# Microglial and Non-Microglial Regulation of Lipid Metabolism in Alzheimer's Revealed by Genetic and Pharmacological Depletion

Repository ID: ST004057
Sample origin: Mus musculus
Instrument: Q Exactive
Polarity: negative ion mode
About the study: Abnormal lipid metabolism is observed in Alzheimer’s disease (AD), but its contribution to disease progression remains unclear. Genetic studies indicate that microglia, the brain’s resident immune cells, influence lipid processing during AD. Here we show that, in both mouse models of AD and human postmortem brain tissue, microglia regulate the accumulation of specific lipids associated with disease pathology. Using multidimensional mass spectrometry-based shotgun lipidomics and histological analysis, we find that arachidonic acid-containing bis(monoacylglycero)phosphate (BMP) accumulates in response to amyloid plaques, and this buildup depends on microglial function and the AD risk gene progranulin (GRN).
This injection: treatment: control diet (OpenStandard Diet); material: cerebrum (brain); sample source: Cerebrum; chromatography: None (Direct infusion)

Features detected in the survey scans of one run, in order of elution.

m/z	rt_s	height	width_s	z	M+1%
994.940	183	1.5e4	6	-	-
587.450	183	1.4e4	4	-	-
888.848	184	1.3e4	4	-	-
717.938	184	1.2e4	3	-	-
835.487	185	1.3e4	3	-	-
824.659	186	1.6e4	3	-	-
836.576	186	1.6e4	11	-	-
703.192	186	2.2e4	9	-	-
568.324	186	2.1e4	5	-	-
957.786	186	1.9e4	8	-	-
784.511	186	1.8e4	6	-	-
560.270	186	1.7e4	4	-	-
842.503	186	1.5e4	5	-	-
771.475	186	1.3e4	8	-	-
786.563	187	3.5e4	3	-	-
834.485	187	3.3e4	21	-	-
580.270	187	2.8e4	9	-	-
593.448	187	2.5e4	13	-	-
746.970	187	2.4e4	5	-	-
891.921	187	2.3e4	2	-	-
826.675	187	2.3e4	3	-	-
722.970	187	2.2e4	12	-	-
568.537	187	2.2e4	7	-	-
708.934	187	2.2e4	14	-	-
774.495	187	2.1e4	2	-	-
565.537	187	2.0e4	6	-	-
747.495	187	2.0e4	21	-	-
645.447	187	1.9e4	5	-	-
860.541	187	1.9e4	9	-	-
846.525	187	1.8e4	6	-	-
721.512	187	1.7e4	5	-	-
719.465	187	5.0e4	3	-	-
678.463	187	4.5e4	6	-	-
829.461	187	3.1e4	4	-	-
776.940	187	3.1e4	28	-	-
780.527	187	3.1e4	4	-	-
777.361	187	3.0e4	3	-	-
618.329	187	3.0e4	9	-	-
830.589	187	3.0e4	9	-	-
734.416	187	2.9e4	14	-	-
929.133	187	2.9e4	2	-	-
711.474	187	2.8e4	17	-	-
631.345	187	2.6e4	6	-	-
907.531	187	2.4e4	9	-	-
880.511	187	2.3e4	3	-	-
743.438	187	2.2e4	6	-	-
608.951	187	2.2e4	5	-	-
905.826	187	2.0e4	5	-	-
788.972	187	1.8e4	10	-	-
976.421	187	1.6e4	8	-	-
973.835	189	1.9e4	3	-	-
660.446	189	1.9e4	3	-	-
664.346	190	2.7e4	13	-	-
598.335	190	1.6e4	3	-	-
824.659	190	1.5e4	2	-	-
763.000	191	1.9e4	3	-	-
749.408	191	1.6e4	7	-	-
956.921	191	1.5e4	4	-	-
571.349	191	1.9e4	18	-	-
857.571	191	1.8e4	3	-	-
812.538	192	4.6e4	5	-	-
793.435	192	2.4e4	4	-	-
601.360	192	2.0e4	8	-	-
776.435	192	1.8e4	7	-	-
987.601	192	1.6e4	3	-	-
856.927	192	2.0e4	4	-	-
926.424	193	1.8e4	5	-	-
729.542	193	2.0e4	5	-	-
842.452	193	1.6e4	5	-	-
850.548	194	5.9e4	2	-	-
562.518	194	5.9e4	2	-	-
647.463	194	5.4e4	5	-	-
812.443	194	5.4e4	5	1	68
784.985	194	5.3e4	4	2	98
809.571	194	5.2e4	5	-	-
998.828	194	5.1e4	2	-	-
584.354	194	5.1e4	6	-	-
974.551	194	5.1e4	10	-	-
593.491	194	5.0e4	4	-	-
834.563	194	5.0e4	4	-	-
779.576	194	4.9e4	2	-	-
747.495	194	4.7e4	3	-	-
599.362	194	4.6e4	4	-	-
623.570	194	4.6e4	2	-	-
600.510	194	4.4e4	6	-	-
829.460	194	4.3e4	3	-	-
569.308	194	4.2e4	5	-	-
862.553	194	4.1e4	6	-	-
605.455	194	4.0e4	9	-	-
586.322	194	4.0e4	5	-	-
917.852	194	3.9e4	18	-	-
564.341	194	3.9e4	10	-	-
795.571	194	3.8e4	2	-	-
713.993	194	3.8e4	17	-	-
563.301	194	3.8e4	4	-	-
582.516	194	3.8e4	5	-	-
644.473	194	3.8e4	4	-	-
584.949	194	3.7e4	2	-	-
719.397	194	3.6e4	14	-	-
874.605	194	3.6e4	13	-	-
700.415	194	3.6e4	9	-	-
657.484	194	3.6e4	6	-	-
596.469	194	3.6e4	13	-	-
876.584	194	3.5e4	7	-	-
804.574	194	3.5e4	5	-	-
589.460	194	3.5e4	4	-	-
662.339	194	3.4e4	10	-	-
645.387	194	3.2e4	5	-	-
795.372	194	3.2e4	4	-	-
787.565	194	3.2e4	8	-	-
913.578	194	3.1e4	12	-	-
908.844	194	3.1e4	11	-	-
567.948	194	3.1e4	8	-	-
631.344	194	3.0e4	4	-	-
705.408	194	3.0e4	7	-	-
645.446	194	2.9e4	3	-	-
815.419	194	2.8e4	3	-	-
693.443	194	2.7e4	3	-	-
558.312	194	2.7e4	4	-	-
803.527	194	2.6e4	28	-	-
831.535	194	2.6e4	6	-	-
587.343	194	2.5e4	3	-	-
637.445	194	2.5e4	7	-	-
717.454	194	2.5e4	9	-	-
617.355	194	2.4e4	8	-	-
739.380	195	3.9e4	21	-	-
734.469	196	3.2e4	6	-	-
586.494	196	2.1e4	3	-	-
980.133	196	1.9e4	6	-	-
734.970	197	6.0e4	3	-	-
678.402	197	5.8e4	9	-	-
798.643	197	5.8e4	6	-	-
768.543	197	5.5e4	8	-	-
584.416	197	5.5e4	5	-	-
834.485	197	5.5e4	6	-	-
655.549	197	5.4e4	5	-	-
805.519	197	5.3e4	5	-	-
592.479	197	5.2e4	5	-	-
786.562	197	5.1e4	8	-	-
613.300	197	4.9e4	6	-	-
995.124	197	4.9e4	5	-	-
696.466	197	4.1e4	12	-	-
941.918	197	4.0e4	5	-	-
818.531	197	3.9e4	5	-	-
857.570	197	3.8e4	6	-	-
721.479	197	3.6e4	7	-	-
664.425	197	3.5e4	17	-	-
623.295	197	3.5e4	11	-	-
846.525	197	3.4e4	8	-	-
759.535	197	3.3e4	6	-	-
783.435	197	3.3e4	6	-	-
570.339	197	3.0e4	11	-	-
818.838	197	2.9e4	13	-	-
675.398	197	2.8e4	17	-	-
712.986	197	2.7e4	4	-	-
973.122	197	2.6e4	17	-	-
593.285	197	2.6e4	9	-	-
781.531	197	2.5e4	10	-	-
856.928	197	2.5e4	12	-	-
580.961	197	2.4e4	13	-	-
804.952	197	2.4e4	7	-	-
568.324	197	2.4e4	7	-	-
793.435	197	2.8e4	4	-	-
888.847	197	2.4e4	10	-	-
675.939	198	5.4e4	10	-	-
608.283	198	5.2e4	10	-	-
944.821	198	3.6e4	10	-	-
989.087	198	3.0e4	9	-	-
723.514	198	2.9e4	6	-	-
973.834	198	2.7e4	3	-	-
603.250	198	2.5e4	5	-	-
587.549	198	2.5e4	8	-	-
959.922	198	2.3e4	3	-	-
825.452	198	2.0e4	5	-	-
727.001	199	5.7e4	3	-	-
685.543	199	5.5e4	5	-	-
723.476	199	5.4e4	16	2	94
710.970	199	5.4e4	2	2	60
593.407	199	5.3e4	2	-	-
808.664	199	5.1e4	4	-	-
778.573	199	4.7e4	6	-	-
927.934	199	4.6e4	3	-	-
659.548	199	4.6e4	10	-	-
639.460	199	4.5e4	3	-	-
954.839	199	4.3e4	3	-	-
683.499	199	4.3e4	5	-	-
844.605	199	4.3e4	4	-	-
957.128	199	4.2e4	6	-	-
789.525	199	3.8e4	5	-	-
575.315	199	3.7e4	5	-	-
795.571	199	3.3e4	3	-	-
777.561	199	3.3e4	13	-	-
937.805	199	3.0e4	5	-	-
651.405	199	2.8e4	12	-	-
762.999	199	2.8e4	15	-	-
788.972	199	2.7e4	10	-	-
717.454	199	2.1e4	4	-	-
826.548	199	2.0e4	6	-	-
642.494	199	5.9e4	5	-	-
833.552	199	5.7e4	5	-	-
